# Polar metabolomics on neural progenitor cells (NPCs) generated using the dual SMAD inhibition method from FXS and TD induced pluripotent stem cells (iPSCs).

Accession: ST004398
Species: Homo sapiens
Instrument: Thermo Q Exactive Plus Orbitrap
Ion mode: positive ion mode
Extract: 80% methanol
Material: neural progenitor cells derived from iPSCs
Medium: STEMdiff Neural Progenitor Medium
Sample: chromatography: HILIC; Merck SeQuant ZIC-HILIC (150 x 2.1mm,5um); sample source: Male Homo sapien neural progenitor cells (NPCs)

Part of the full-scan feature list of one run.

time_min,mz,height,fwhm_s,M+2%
12.56,167.118,4.3e4,56,-
12.56,141.077,4.3e4,10,-
12.58,191.102,5.5e5,20,-
12.58,366.040,5.4e5,16,-
12.58,286.055,4.1e5,11,-
12.58,385.072,2.9e5,13,-
12.58,173.128,1.8e5,23,-
12.58,442.023,1.2e5,14,-
12.58,388.022,1.2e5,19,-
12.58,464.019,1.1e5,16,-
12.58,240.050,9.4e4,10,-
12.58,401.049,8.3e4,11,-
12.58,168.077,5.5e4,217,-
12.58,165.091,5.3e4,161,-
12.58,101.035,5.1e4,128,-
12.58,241.179,4.7e4,22,-
12.58,197.154,4.7e4,37,-
12.58,174.131,4.5e4,10,-
12.58,516.426,4.5e4,32,-
12.61,276.071,4.8e5,11,-
12.61,98.097,3.1e5,292,-
12.61,687.111,2.7e5,11,-
12.61,258.061,2.7e5,10,-
12.61,194.045,2.6e5,11,-
12.61,212.055,2.0e5,11,-
12.61,555.146,1.4e5,9,-
12.61,407.054,1.3e5,16,-
12.61,425.140,8.9e4,7,-
12.61,227.200,6.1e4,92,-
12.61,209.154,5.9e4,182,-
12.61,429.036,5.7e4,9,-
12.61,285.200,5.5e4,6,-
12.61,172.146,5.4e4,108,-
12.61,122.060,5.2e4,78,-
12.61,225.196,5.2e4,117,-
12.61,703.080,5.0e4,6,-
12.61,185.154,4.8e4,37,-
12.61,114.128,4.6e4,91,-
12.61,197.117,4.2e4,14,-
12.61,255.232,4.0e4,17,-
12.63,588.128,5.3e4,10,-
12.63,512.133,5.3e4,10,-
12.63,417.376,4.4e4,57,-
12.65,490.151,9.4e4,11,-
12.65,464.003,8.3e4,13,-
12.65,367.043,7.6e4,14,-
12.65,130.090,6.0e4,14,-
12.68,147.118,1.0e5,16,-
12.68,485.999,4.8e4,16,-
12.70,358.200,1.6e5,17,-
12.70,210.108,1.1e5,30,-
12.70,82.066,5.5e4,30,-
12.70,142.061,4.3e4,34,-
12.72,209.075,1.3e5,32,-
12.72,250.051,7.1e4,73,-
12.72,107.086,5.5e4,39,-
12.75,169.095,4.4e5,27,-
12.75,191.077,3.3e5,19,-
12.75,267.059,1.1e5,20,-
12.75,251.135,7.6e4,29,-
12.75,249.067,6.5e4,27,-
12.75,150.066,5.0e4,11,-
12.75,147.055,4.7e4,13,-
12.77,231.069,8.4e4,13,-
12.77,289.041,7.7e4,17,-
12.77,226.122,5.0e4,26,-
12.77,238.180,4.8e4,16,-
12.77,226.086,4.5e4,11,-
12.77,516.426,3.5e4,17,-
12.80,365.105,7.9e4,62,-
12.80,158.922,4.9e4,17,-
12.80,216.123,3.8e4,11,-
12.80,136.950,3.5e4,16,-
12.80,166.123,3.0e4,9,-
12.82,289.053,6.8e4,27,-
12.82,311.035,5.9e4,11,-
12.82,236.149,5.4e4,11,-
12.82,106.087,4.5e4,10,-
12.84,262.907,1.1e5,22,-
12.84,300.891,7.3e4,93,-
12.84,228.196,3.9e4,14,-
12.84,229.235,3.1e4,9,-
12.87,175.111,1.9e5,9,-
12.87,168.102,5.9e4,168,-
12.87,130.123,4.5e4,16,-
12.89,205.004,7.0e4,150,-
12.89,300.983,5.9e4,13,-
12.89,188.128,5.7e4,94,-
12.89,340.884,5.2e4,13,-
12.89,113.060,4.9e4,118,-
12.89,193.108,4.7e4,13,-
12.89,97.085,4.7e4,14,-
12.89,171.157,4.4e4,11,-
12.89,251.070,4.1e4,13,-
12.89,121.076,4.0e4,34,-
12.89,362.985,3.9e4,20,-
12.92,303.921,5.7e4,17,-
12.92,219.983,3.8e4,7,-
12.94,119.086,4.2e5,255,-
12.94,70.066,1.0e5,7,-
12.94,150.027,6.5e4,154,-
12.94,115.054,5.3e4,122,-
12.94,169.122,4.4e4,21,-
12.94,143.048,4.3e4,30,-
12.94,254.175,3.9e4,16,-
12.96,100.025,6.4e4,92,-
12.96,200.128,6.1e4,24,-
12.96,152.107,5.9e4,13,-
12.96,142.142,4.0e4,13,-
12.99,175.110,4.3e5,16,-
12.99,175.108,1.9e5,7,-
12.99,226.122,5.5e4,24,-
12.99,325.143,4.8e4,40,-
12.99,320.217,4.2e4,14,-
12.99,115.050,3.9e4,21,-
12.99,157.086,3.8e4,11,-
13.01,714.641,6.9e4,11,-
13.01,96.056,5.9e4,39,-
13.01,106.087,4.8e4,17,-
13.01,281.939,4.5e4,17,-
13.01,389.345,4.0e4,10,-
13.01,99.067,4.0e4,26,-
13.04,157.108,1.4e5,33,-
13.04,175.102,1.3e5,29,-
13.04,317.047,1.0e5,24,-
13.04,295.065,7.8e4,23,-
13.04,99.044,5.8e4,13,-
13.04,184.133,4.9e4,17,-
13.04,96.958,4.7e4,19,-
13.04,196.126,4.6e4,37,-
13.04,85.040,4.6e4,19,-
13.04,225.148,3.5e4,9,-
13.06,237.081,2.0e5,23,-
13.06,70.066,1.3e5,10,-
13.06,175.193,1.1e5,26,-
13.06,373.055,9.0e4,16,-
13.06,235.057,8.2e4,19,-
13.06,114.103,8.2e4,31,-
13.06,220.112,7.3e4,24,-
13.06,393.041,5.1e4,9,-
13.06,211.169,4.7e4,14,-
13.06,202.144,4.0e4,10,-
13.08,173.998,1.1e5,23,-
13.08,339.041,7.2e4,14,-
13.08,191.092,6.5e4,47,-
13.08,362.211,6.3e4,21,-
13.08,127.075,5.4e4,46,-
13.08,391.052,4.9e4,14,-
13.08,213.094,4.4e4,11,-
13.08,129.070,4.1e4,26,-
13.11,349.230,2.9e5,11,-
13.11,317.059,2.2e5,21,-
13.11,213.075,2.1e5,14,-
13.11,277.073,6.9e4,23,-
13.11,253.096,6.8e4,24,-
13.11,103.087,6.4e4,350,-
13.11,186.008,6.1e4,196,-
13.11,122.060,6.0e4,109,-
13.11,339.029,5.8e4,13,-
13.11,165.070,5.6e4,60,-
13.11,120.056,5.1e4,59,-
13.11,395.037,4.2e4,13,-
13.13,219.083,5.1e5,21,-
13.13,386.206,4.4e5,17,-
13.13,238.115,3.2e5,24,-
13.13,371.212,1.9e5,14,-
13.13,138.091,6.0e4,59,-
13.13,240.112,4.7e4,20,-
13.13,215.223,4.4e4,17,-
13.15,295.077,1.6e5,14,-
13.15,175.106,1.3e5,19,-
13.15,201.135,9.8e4,26,-
13.15,254.092,9.6e4,21,-
13.15,259.075,8.1e4,21,-
13.15,393.194,6.7e4,10,-
13.15,271.226,4.8e4,21,-
13.15,256.983,4.2e4,11,-
13.15,127.050,4.1e4,9,-
13.18,175.129,2.5e5,30,-
13.18,179.090,1.4e5,16,-
13.18,152.107,6.4e4,29,-
13.18,241.064,6.3e4,19,-
13.18,114.128,6.2e4,37,-
13.18,190.126,4.2e4,22,-
13.20,308.218,7.1e4,64,-
13.20,131.101,6.4e4,17,-
13.20,116.053,6.2e4,62,-
13.20,159.096,5.4e4,20,-
13.23,193.108,5.4e4,105,-
13.23,194.125,4.8e4,11,-
13.23,124.052,4.4e4,42,-
13.23,192.102,3.7e4,11,-
13.25,83.086,8.0e4,113,-
13.25,173.129,5.2e4,46,-
13.25,164.070,3.8e4,22,-
13.27,175.144,1.5e5,11,-
13.27,143.118,6.1e4,82,-
13.27,228.196,4.8e4,11,-
13.27,170.081,3.8e4,16,-
13.30,88.095,5.3e4,23,-
